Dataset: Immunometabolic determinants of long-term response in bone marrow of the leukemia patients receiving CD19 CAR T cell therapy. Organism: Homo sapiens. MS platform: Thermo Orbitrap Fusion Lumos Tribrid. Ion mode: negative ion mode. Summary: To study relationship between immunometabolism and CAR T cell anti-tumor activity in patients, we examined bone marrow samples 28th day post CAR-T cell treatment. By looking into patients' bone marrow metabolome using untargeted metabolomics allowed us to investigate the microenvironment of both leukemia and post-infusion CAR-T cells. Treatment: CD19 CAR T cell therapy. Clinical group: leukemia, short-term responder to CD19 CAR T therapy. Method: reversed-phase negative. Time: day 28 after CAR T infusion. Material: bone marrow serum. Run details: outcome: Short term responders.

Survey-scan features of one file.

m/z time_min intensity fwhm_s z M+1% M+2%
472.986 9.52 2.5e5 4 - - -
501.018 9.53 7.0e5 47 - - -
462.983 9.53 2.8e5 24 - - -
341.023 9.53 2.4e5 2 - - -
536.999 9.53 2.4e5 10 - - -
474.263 9.54 8.8e5 2 - - -
591.355 9.54 4.4e5 3 - - -
497.005 9.55 7.5e5 43 - - -
502.996 9.55 5.5e5 37 - - -
523.040 9.55 5.1e5 40 - - -
515.034 9.55 4.8e5 45 - - -
424.987 9.55 4.6e5 43 - - -
422.990 9.55 4.1e5 72 - - -
487.040 9.55 4.0e5 40 - - -
571.002 9.55 3.0e5 17 - - -
720.539 9.55 2.8e5 5 - - -
134.895 9.55 2.7e5 6 - - -
197.003 9.55 2.7e5 5 - - -
519.047 9.55 2.6e5 7 - - -
498.983 9.55 2.4e5 5 - - -
457.011 9.56 8.2e5 38 - - -
482.989 9.56 4.8e5 35 - - -
450.983 9.56 4.2e5 36 - - -
538.996 9.56 3.6e5 37 - - -
415.271 9.56 2.9e5 4 - - -
545.063 9.56 2.6e5 11 - - -
390.982 9.57 3.2e5 18 - - -
313.239 9.57 2.9e5 5 - - -
557.044 9.57 2.8e5 17 - - -
595.022 9.58 3.8e5 98 - - -
685.530 9.58 3.0e5 7 - - -
316.986 9.58 2.8e5 31 - - -
528.993 9.58 2.6e5 7 - - -
518.990 9.58 2.5e5 4 - - -
526.352 9.59 1.0e6 18 - - -
178.294 9.59 6.5e5 16 - - -
555.028 9.59 4.4e5 63 - - -
535.040 9.59 3.5e5 25 - - -
432.312 9.60 1.1e6 2 - - -
492.993 9.60 3.4e5 43 - - -
